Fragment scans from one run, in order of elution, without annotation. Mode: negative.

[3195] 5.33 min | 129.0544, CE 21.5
129.055[38] 101.023[28] 99.924[73] 85.028[67] 71.060[100]

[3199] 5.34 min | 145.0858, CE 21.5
116.927[5] 116.920[12] 115.919[100] 101.932[8] 101.059[4] 100.932[82] 99.924[7]

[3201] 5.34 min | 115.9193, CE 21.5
115.919[100] 99.924[11]

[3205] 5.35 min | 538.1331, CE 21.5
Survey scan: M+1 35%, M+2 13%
524.502[6] 485.362[6] 380.170[6] 379.158[50] 315.254[4] 258.900[10] 233.781[5] 200.858[85] 199.850[62] 190.192[5]
158.974[7] 116.927[5] 115.919[7] 106.107[5] 99.924[100] 85.992[5]

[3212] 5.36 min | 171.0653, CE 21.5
171.065[35] 136.969[8] 127.111[17] 127.075[100] 91.044[9]

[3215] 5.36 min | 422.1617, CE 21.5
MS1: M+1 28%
377.164[100] 142.928[60] 113.925[43] 98.938[40] 97.930[89]

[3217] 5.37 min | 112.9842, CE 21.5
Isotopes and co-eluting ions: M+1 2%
112.984[10] 68.994[100]

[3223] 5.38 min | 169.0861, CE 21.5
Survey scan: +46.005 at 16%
169.086[44] 141.091[5] 125.096[100] 125.059[9] 97.064[5] 85.949[4] 74.017[3] 71.980[3] 71.049[6]

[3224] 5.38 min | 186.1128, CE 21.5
186.113[100] 158.892[7] 142.897[4] 127.888[3] 125.096[66] 99.924[3]

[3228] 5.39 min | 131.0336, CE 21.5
131.034[15] 117.961[5] 113.955[4] 113.925[100] 99.924[33] 98.937[4] 87.044[29] 85.064[12]

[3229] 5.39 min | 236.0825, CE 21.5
236.085[21] 190.928[30] 178.040[83] 176.025[55] 146.938[19] 145.930[50] 106.942[19] 103.919[100] 95.971[16] 91.930[15]
87.924[27] 60.053[11]

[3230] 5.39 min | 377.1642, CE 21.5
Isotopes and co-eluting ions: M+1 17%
377.164[100] 313.889[2] 248.767[2] 221.760[2] 168.850[2] 114.933[8] 113.925[5] 98.938[3] 97.930[6] 63.040[2]

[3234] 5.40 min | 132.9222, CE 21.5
132.922[20] 116.919[4] 115.919[100] 100.932[9]

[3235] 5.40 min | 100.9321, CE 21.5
100.966[1] 100.932[100] 100.925[22] 100.901[1] 99.924[24]

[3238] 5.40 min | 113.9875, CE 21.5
113.988[19] 97.930[44] 69.998[94] 68.994[100]

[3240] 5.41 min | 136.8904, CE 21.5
136.890[100] 93.033[7]

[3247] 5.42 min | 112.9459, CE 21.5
68.994[100]

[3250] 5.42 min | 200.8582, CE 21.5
200.858[100] 99.924[8] 70.923[1]

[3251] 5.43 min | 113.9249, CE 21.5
113.925[100] 97.930[11] 70.901[5] 69.998[25] 68.994[27]

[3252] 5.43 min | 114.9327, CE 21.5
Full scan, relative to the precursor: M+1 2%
114.933[100] 99.924[81] 97.930[11] 68.994[12]

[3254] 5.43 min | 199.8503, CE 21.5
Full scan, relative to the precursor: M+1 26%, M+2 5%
199.850[100] 155.892[1] 155.106[1] 99.924[8] 77.913[1]

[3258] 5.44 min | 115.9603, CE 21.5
99.924[100]

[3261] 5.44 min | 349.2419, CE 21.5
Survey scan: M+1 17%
349.242[100] 204.200[3] 193.930[3]

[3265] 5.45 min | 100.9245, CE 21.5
100.967[1] 100.932[100] 100.925[28] 100.901[1] 99.924[32]

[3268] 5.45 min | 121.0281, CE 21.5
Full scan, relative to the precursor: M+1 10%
121.028[100] 116.921[2] 94.028[5]

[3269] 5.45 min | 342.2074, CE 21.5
342.208[100] 318.131[2] 297.868[2] 286.866[3] 267.846[2] 267.075[2] 208.870[4] 207.872[11] 205.856[3] 193.926[27]
192.928[6] 181.855[2] 177.861[4] 149.936[39] 148.917[3] 147.920[9] 146.923[8] 131.037[2] 99.924[11] 91.930[2]
90.932[4] 90.922[2] 89.924[2]

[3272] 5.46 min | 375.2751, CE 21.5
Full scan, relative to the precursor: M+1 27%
158.652[25] 114.741[24] 96.137[23] 72.250[24] 70.887[39] 70.883[100] 58.145[22] 50.854[24] 50.459[26]

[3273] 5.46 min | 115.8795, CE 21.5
115.878[6] 99.924[100] 70.215[14]

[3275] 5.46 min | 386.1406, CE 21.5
369.337[18] 341.143[100] 199.851[18] 144.922[52] 115.919[29] 100.932[16] 99.924[73] 65.049[14]

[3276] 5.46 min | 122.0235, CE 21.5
122.024[100] 111.835[6] 94.028[35] 69.347[13] 69.343[82]

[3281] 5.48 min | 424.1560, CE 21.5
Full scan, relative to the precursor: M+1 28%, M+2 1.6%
379.158[100] 144.922[47] 116.927[4] 115.919[42] 100.932[19] 99.924[73]

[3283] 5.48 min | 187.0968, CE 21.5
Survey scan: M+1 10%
187.097[100] 173.088[2] 159.892[10] 158.892[6] 143.898[5] 143.107[2] 143.070[2] 142.897[4] 134.838[1] 126.099[3]
125.096[41] 115.919[2] 113.925[3] 99.925[2]

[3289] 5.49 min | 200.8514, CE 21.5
99.924[100]

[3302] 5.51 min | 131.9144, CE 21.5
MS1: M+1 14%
115.919[100] 100.932[5] 99.924[6] 70.033[5]

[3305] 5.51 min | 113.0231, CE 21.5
68.994[100]

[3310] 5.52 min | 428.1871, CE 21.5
370.161[8] 303.796[7] 174.207[9] 99.924[100] 97.065[7] 74.890[7] 70.901[44] 62.017[6] 53.000[7]

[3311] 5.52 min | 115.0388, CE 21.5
99.924[100] 97.930[9] 68.994[8]

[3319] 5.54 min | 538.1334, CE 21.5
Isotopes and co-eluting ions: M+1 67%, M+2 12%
479.084[6] 417.825[5] 399.672[6] 380.169[6] 379.158[55] 326.777[5] 258.901[12] 200.858[100] 199.850[67] 158.974[12]
116.927[5] 115.919[6] 99.924[91] 88.039[4]

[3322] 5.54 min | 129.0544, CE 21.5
129.055[34] 101.023[41] 99.924[100] 99.918[22] 85.028[77] 70.904[48] 70.900[92] 67.921[23]

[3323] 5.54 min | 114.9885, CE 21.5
99.924[100] 97.930[10] 68.994[10]

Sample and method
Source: Solanum lycopersicum
Instrument: Thermo Q Exactive Plus Orbitrap
Study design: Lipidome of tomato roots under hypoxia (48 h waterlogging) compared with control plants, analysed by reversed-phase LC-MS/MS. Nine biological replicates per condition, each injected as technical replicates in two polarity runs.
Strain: Moneymaker
Method: C30 reversed phase, negative mode
Treatment: hypoxia (48 h waterlogging)
Material: roots
Extract: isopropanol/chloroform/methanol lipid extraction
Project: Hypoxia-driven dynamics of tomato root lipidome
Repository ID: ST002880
